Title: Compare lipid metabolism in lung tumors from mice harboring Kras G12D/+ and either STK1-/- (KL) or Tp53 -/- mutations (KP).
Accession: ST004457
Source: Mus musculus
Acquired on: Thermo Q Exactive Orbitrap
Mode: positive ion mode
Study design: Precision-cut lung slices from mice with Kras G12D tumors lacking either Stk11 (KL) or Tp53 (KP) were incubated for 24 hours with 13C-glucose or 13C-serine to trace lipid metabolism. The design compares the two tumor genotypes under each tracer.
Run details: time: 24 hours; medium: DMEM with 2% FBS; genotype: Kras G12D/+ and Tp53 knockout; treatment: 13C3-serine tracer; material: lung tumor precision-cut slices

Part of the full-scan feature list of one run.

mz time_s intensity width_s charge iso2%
470.368 348 2.0e6 6 1 3
449.334 348 1.5e6 4 1 7
327.078 348 1.4e6 5 1 -
486.401 348 8.6e5 5 1 -
427.353 349 5.5e6 5 1 3
434.311 350 6.3e5 5 1 -
426.342 350 1.8e6 6 1 5
328.215 351 1.9e6 5 1 6
323.267 351 1.4e6 6 1 -
355.152 351 1.9e6 5 1 -
253.214 351 1.7e6 5 - -
404.292 351 9.7e5 14 1 -
334.310 352 1.6e6 10 1 -
429.379 352 7.0e5 10 - -
352.321 353 7.1e6 11 1 3
350.305 353 5.9e6 27 1 -
291.195 354 3.4e6 5 1 -
370.295 354 2.1e6 7 1 -
387.329 354 2.0e6 21 - -
382.316 354 1.2e6 7 1 -
644.494 354 1.1e6 5 1 -
724.450 354 8.0e5 5 1 -
748.541 354 7.8e5 5 1 -
321.240 354 7.7e5 28 1 -
256.144 354 7.7e5 5 1 40
331.187 354 6.6e5 5 1 -
304.299 354 6.8e6 9 1 3
430.888 354 6.5e5 6 1 77
600.468 355 2.3e6 5 1 5
355.284 355 1.5e6 8 1 -
680.424 355 1.1e6 5 1 -
388.341 355 4.4e6 9 1 -
410.324 355 2.4e6 10 1 -
425.373 355 1.8e6 5 1 -
704.515 355 1.7e6 5 1 10
292.284 356 4.4e6 5 1 -
556.441 356 3.9e6 5 1 5
377.196 356 3.4e6 5 1 5
372.241 356 1.9e6 5 1 5
297.240 356 1.8e6 4 1 -
636.398 356 1.4e6 5 1 7
354.300 356 1.3e6 6 1 -
279.195 356 1.0e6 10 1 -
484.384 356 9.7e5 8 - -
355.214 356 7.0e6 5 1 5
592.372 356 1.9e6 5 1 -
399.178 356 1.4e6 5 1 -
385.314 356 1.1e6 20 - -
517.371 356 6.8e5 5 1 -
512.415 357 5.9e6 5 1 5
321.263 357 1.1e6 7 1 -
421.223 357 4.7e6 5 1 4
660.489 357 3.3e6 5 1 8
548.346 357 2.9e6 5 1 5
407.336 357 1.3e6 5 1 7
473.344 357 1.2e6 5 1 -
341.266 357 9.2e5 5 1 -
385.292 357 8.8e5 5 1 -
338.290 357 6.2e5 6 1 -
363.310 358 5.9e6 5 1 3
465.249 358 2.4e6 5 1 -
429.318 358 2.1e6 5 1 -
399.241 358 1.5e6 5 1 -
440.357 358 1.0e6 8 1 -
443.205 358 8.9e5 5 1 -
443.267 358 8.0e5 5 1 -
348.289 358 1.9e6 12 1 -
388.282 358 1.1e6 5 1 -
445.374 359 1.1e6 25 1 -
443.359 359 9.4e5 25 1 -
384.310 359 4.9e6 18 - -
406.292 359 2.8e6 27 1 -
299.258 359 1.5e6 31 1 -
349.273 359 8.3e5 8 1 -
341.305 360 1.2e6 24 - -
459.355 360 1.2e6 6 1 -
324.289 360 7.4e5 20 - -
616.463 360 4.4e6 5 1 6
437.373 360 4.0e6 5 1 4
343.154 360 9.2e5 7 1 -
269.247 361 1.8e6 5 1 -
277.237 361 1.6e6 6 1 -
396.331 361 7.4e5 8 1 -
274.274 362 4.0e6 7 1 -
335.165 362 1.3e6 6 1 -
414.321 362 1.2e6 7 1 -
572.436 363 4.5e6 5 1 6
288.253 363 1.6e6 6 1 -
357.147 363 9.4e5 8 1 -
466.292 363 8.9e5 5 1 -
441.368 363 5.8e6 5 1 3
463.350 363 1.5e6 5 1 -
342.300 364 1.0e6 20 - -
500.417 364 7.7e5 6 1 -
408.308 365 5.3e6 23 1 -
413.229 365 1.1e6 5 1 -
440.267 366 9.0e5 5 1 -
528.410 366 4.2e6 6 1 5
396.311 367 2.1e6 6 1 -
297.242 368 6.5e5 24 - -
361.273 368 1.6e6 5 - -
484.384 369 4.1e6 6 1 5
546.308 369 3.1e6 5 1 4
390.297 369 2.4e6 15 1 -
564.319 369 1.4e6 5 1 -
427.364 369 1.0e6 14 1 -
586.301 369 9.6e5 5 1 -
354.300 370 9.5e5 6 1 -
489.298 370 4.4e6 6 1 3
291.253 370 8.1e5 8 1 -
511.280 371 7.9e5 5 1 -
355.224 371 2.1e6 5 1 -
417.336 372 2.0e6 5 1 -
440.358 372 3.8e6 6 1 3
421.232 372 2.5e6 5 1 -
289.154 372 1.9e6 6 1 -
299.161 372 1.3e6 5 1 -
533.336 373 9.9e5 5 1 -
404.276 373 8.0e5 7 1 -
382.295 373 3.6e6 14 1 -
337.273 374 1.8e6 6 1 -
383.204 374 1.1e6 5 1 -
361.222 374 4.8e6 5 1 2
259.154 374 1.1e6 5 1 -
335.125 374 9.0e5 5 1 -
579.292 375 2.5e6 5 1 6
313.143 375 2.1e6 6 1 -
597.303 375 1.4e6 5 1 -
619.285 375 8.7e5 5 1 -
603.292 376 4.7e6 5 1 5
621.303 376 2.5e6 5 1 5
458.292 376 2.5e6 5 1 -
476.303 376 2.1e6 5 1 -
627.292 376 2.0e6 5 1 7
643.285 376 1.5e6 5 1 -
304.289 376 1.2e6 5 1 -
498.284 376 1.2e6 5 1 -
440.282 376 1.0e6 5 1 -
645.303 376 9.7e5 5 1 9
422.287 376 9.0e5 21 1 -
667.285 376 7.9e5 5 1 -
385.273 376 8.8e5 5 1 -
599.499 376 7.2e5 14 1 -
396.332 377 2.9e6 5 1 -
492.308 377 1.5e6 6 1 -
440.337 377 1.2e6 6 - -
379.305 377 6.4e5 6 1 -
298.347 377 6.5e6 8 1 2
570.282 377 7.8e5 6 1 15
339.157 377 6.7e5 5 1 -
330.263 377 6.3e5 6 1 -
279.159 378 6.6e6 6 1 -
301.141 378 3.0e6 6 1 -
281.247 378 9.4e5 15 1 -
273.185 378 3.7e6 6 1 -
546.282 378 1.6e6 6 1 12
371.334 378 1.1e6 4 - -
490.290 378 1.1e6 5 1 -
332.279 378 7.3e5 5 1 -
339.289 379 1.5e6 6 1 -
674.504 379 1.2e6 5 1 -
406.308 379 7.0e5 7 1 -
349.180 380 1.2e6 7 - -
455.384 380 8.8e5 5 1 -
335.279 381 1.8e6 5 1 -
352.306 381 1.4e6 5 1 -
630.478 382 2.0e6 5 1 7
539.276 382 1.8e6 5 1 8
509.287 382 1.7e6 5 1 -
491.276 382 1.6e6 5 1 -
531.269 382 8.6e5 5 1 -
557.287 382 1.4e6 5 1 -
340.284 382 1.4e6 14 1 -
579.269 382 9.1e5 5 1 -
515.276 382 7.7e5 5 1 -
400.305 382 6.3e5 19 1 -
393.308 383 6.3e6 7 1 4
322.274 383 7.3e5 12 1 -
409.282 383 6.3e5 7 1 -
530.288 383 7.9e5 5 1 -
348.289 384 6.5e6 6 1 2
443.359 384 1.1e6 6 1 -
355.284 384 6.2e5 37 1 -
406.292 385 1.5e6 6 1 -
586.452 385 3.2e6 5 1 6
291.253 386 2.3e6 6 1 -
308.279 386 7.3e5 6 1 -
542.324 387 7.1e5 6 1 -
390.298 388 1.6e6 10 1 -
299.305 388 1.1e6 9 - -
427.364 388 6.7e5 9 1 -
506.264 388 6.7e5 4 - -
369.319 388 1.5e6 9 - -
356.316 388 1.1e6 10 1 -
338.305 388 7.3e5 8 - -
573.303 389 4.9e6 5 1 7
542.426 389 3.9e6 5 1 6
595.285 390 2.7e6 5 1 6
431.395 390 2.0e6 5 1 -
678.478 390 7.7e5 6 1 11
336.326 391 3.2e6 5 1 -
613.515 391 1.3e6 8 - -
281.245 391 7.6e5 5 - -
276.290 391 2.2e6 5 1 -
356.246 391 1.1e6 6 1 8
595.504 391 7.8e5 12 1 -
498.282 392 9.0e5 6 - -
426.261 392 9.4e5 6 1 -
501.292 392 6.4e5 6 1 -
498.399 393 3.8e6 6 1 4
542.324 395 2.1e6 5 1 5
298.274 395 1.2e6 13 1 -
634.452 395 8.7e5 6 1 -
408.287 396 1.3e6 21 - -
429.379 396 4.3e6 21 - -
320.316 396 2.3e6 5 1 -
405.228 396 1.0e6 5 1 -
584.473 396 7.9e5 5 1 -
467.276 397 4.8e6 5 1 3
485.287 397 4.7e6 5 1 3
303.289 397 3.8e6 5 1 -
454.373 397 3.3e6 6 1 5
313.273 397 3.2e6 6 1 -
383.246 397 2.4e6 5 1 4
507.269 397 2.3e6 5 1 5
449.266 397 1.9e6 5 1 -
540.446 397 1.8e6 6 1 6
400.272 397 1.1e6 5 1 -
518.324 397 9.2e5 7 1 -
372.338 397 6.6e5 10 - -
621.481 397 6.4e5 13 1 -
620.403 397 6.3e5 5 1 -
496.420 398 3.2e6 5 1 6
576.377 398 1.2e6 5 1 -
258.206 398 1.1e6 5 1 -
590.426 398 1.1e6 6 1 -
364.342 399 4.7e6 5 1 -
444.298 399 3.6e6 5 1 4
347.315 399 3.6e6 5 1 -
532.351 399 3.6e6 5 1 4
452.394 399 3.3e6 5 1 4
449.254 399 1.3e6 5 1 -
351.298 399 8.0e5 6 - -
457.349 399 6.8e5 5 1 -
488.325 399 4.9e6 5 1 4
408.368 399 3.3e6 5 1 -
391.341 399 1.4e6 5 1 -
493.280 399 7.9e5 5 - -
386.326 400 2.4e6 7 1 -
500.276 400 1.6e6 5 1 6
339.289 400 1.4e6 8 1 -
581.308 401 2.4e6 5 1 5
335.294 401 2.2e6 18 - -
599.318 401 1.4e6 5 1 -
430.383 401 1.0e6 21 1 -
621.300 401 8.2e5 5 1 -
487.355 401 3.0e6 5 1 4
334.310 401 2.8e6 11 1 -
597.483 401 8.2e5 13 1 -
410.347 402 2.6e6 5 1 -
482.324 402 2.1e6 5 1 -
592.454 402 6.4e5 7 1 -
403.232 403 3.2e6 5 1 -
546.399 403 1.1e6 6 1 -
363.196 403 7.0e5 7 1 -
524.298 403 4.9e6 6 1 7
329.159 403 1.2e6 5 1 -
552.462 403 8.2e5 7 1 -
546.280 403 7.1e5 7 1 -
361.222 403 6.9e5 6 1 -
527.308 403 6.7e5 7 1 -
442.352 404 2.6e6 6 - -
431.395 404 2.6e6 6 1 3
336.326 404 1.8e6 5 1 -
308.294 404 7.6e5 14 - -
532.280 404 6.4e5 7 - -
516.306 404 6.9e6 7 1 4
324.289 404 2.9e6 13 1 -
280.263 404 9.2e5 6 1 -
397.331 404 8.7e5 13 1 -
410.303 404 8.0e5 6 1 -
666.433 405 1.3e6 5 1 8
443.358 405 9.8e5 8 1 -
517.329 405 9.1e5 7 - -
348.289 406 7.1e6 7 1 -
406.292 406 1.8e6 6 1 -
445.308 406 1.1e6 5 1 -
452.277 407 3.6e6 7 1 4
366.321 407 1.2e6 5 1 -
502.373 407 1.1e6 6 1 -
644.494 407 7.9e5 5 1 -
635.496 407 1.0e6 34 1 -
313.321 409 3.0e6 13 - -
511.303 409 1.5e6 5 1 -
493.292 409 1.3e6 5 - -
312.289 409 1.1e6 12 - -
533.284 409 7.7e5 5 1 -
559.324 410 1.8e6 5 1 5
542.321 410 3.9e6 5 1 -
332.320 410 1.8e6 7 1 -
600.468 411 1.1e6 5 1 -
448.342 412 7.2e6 6 1 4
568.339 412 6.7e6 6 1 6
574.339 412 5.5e6 5 1 5
566.321 412 2.3e6 5 1 -
454.329 412 9.2e5 6 1 -
433.326 412 8.6e5 6 1 -
590.321 412 7.5e5 6 1 -
592.350 412 2.8e6 5 1 7
614.332 412 1.5e6 5 1 6
404.292 412 9.2e5 13 - -
458.347 412 8.7e5 6 1 -
486.349 412 7.8e5 5 - -
482.324 413 7.3e6 5 1 3
509.337 413 2.6e6 5 1 4
504.306 413 8.3e5 5 1 -
305.268 413 1.7e6 6 1 -
517.329 414 7.2e6 7 1 -
539.311 414 1.1e6 6 1 -
412.342 414 7.5e5 9 1 -
478.293 415 7.0e6 5 1 5
556.441 415 1.4e6 5 1 6
500.274 415 8.1e5 6 1 -
526.292 417 5.6e6 5 1 8
524.274 417 2.3e6 5 1 -
348.274 417 1.5e6 5 1 -
548.274 417 7.6e5 5 1 -
361.273 417 6.9e5 5 1 -
410.266 417 1.3e6 5 1 -
467.290 417 8.3e5 5 1 -
445.308 418 6.7e6 6 1 2
311.294 418 2.7e6 5 1 -
611.499 418 1.9e6 10 1 -
606.470 418 1.6e6 7 1 7
633.481 418 9.0e5 12 1 -
584.488 418 8.6e5 6 1 -
310.310 418 9.0e5 10 1 -
643.536 418 6.4e5 6 1 -
566.477 419 2.2e6 7 1 8
512.415 419 1.9e6 5 1 7
406.307 420 2.0e6 10 1 33
261.242 420 1.2e6 5 1 -
471.379 420 9.3e5 5 1 -
504.334 420 4.7e6 5 1 3
486.323 420 4.4e6 5 1 3
590.321 420 2.6e6 5 1 8
332.320 420 1.9e6 5 1 8
468.313 420 1.6e6 5 1 -
526.315 420 1.5e6 6 - -
558.295 421 9.9e5 5 - -
566.321 421 6.8e6 5 1 -
427.364 424 5.3e6 9 1 2
406.271 424 1.6e6 8 1 7
333.278 425 2.7e6 8 1 3
468.389 425 2.6e6 5 1 -
351.289 425 2.1e6 8 1 -
569.488 425 8.0e5 7 1 -
601.334 425 6.4e5 6 1 -
341.304 425 2.6e6 6 1 -
500.274 425 1.1e6 8 1 -
422.323 426 4.2e6 6 1 3
548.274 426 1.2e6 8 1 -
524.274 426 3.0e6 8 1 -
570.355 426 8.1e5 5 1 -
534.295 428 1.4e6 7 - -
508.339 428 1.4e6 8 1 -
526.313 429 1.3e6 6 - -
424.363 430 2.3e6 6 1 -
326.305 430 4.6e6 13 1 -
307.333 430 3.5e6 10 1 -
289.323 430 2.9e6 10 1 -
384.310 431 6.4e5 10 1 -
300.289 432 5.1e6 9 1 9
282.279 432 4.8e6 9 1 10
546.355 432 2.1e6 6 1 7
450.357 432 1.3e6 7 1 -
528.308 432 6.9e5 5 1 -
313.273 433 2.1e6 7 1 -
476.274 434 1.5e6 5 1 -
404.291 434 1.1e6 12 1 36
402.357 434 1.1e6 7 - -
351.229 434 3.2e6 4 1 3
580.360 435 1.7e6 6 1 6
421.339 435 9.9e5 5 1 -
384.347 435 8.4e5 5 - -
398.363 435 6.4e5 7 - -
580.493 435 3.9e6 5 1 6
352.320 435 2.6e6 10 1 -
620.485 435 2.4e6 5 1 7
598.503 435 1.5e6 5 1 7
381.335 435 9.6e5 7 1 -
258.279 435 9.1e5 7 1 -
657.552 435 8.4e5 5 1 10
296.294 435 7.0e5 5 1 -
284.331 435 6.9e5 19 1 -
594.376 436 4.6e6 5 1 8
380.336 436 1.8e6 5 - -
363.310 436 1.6e6 5 1 -
625.514 436 7.2e5 5 1 -
623.316 436 3.6e6 4 1 5
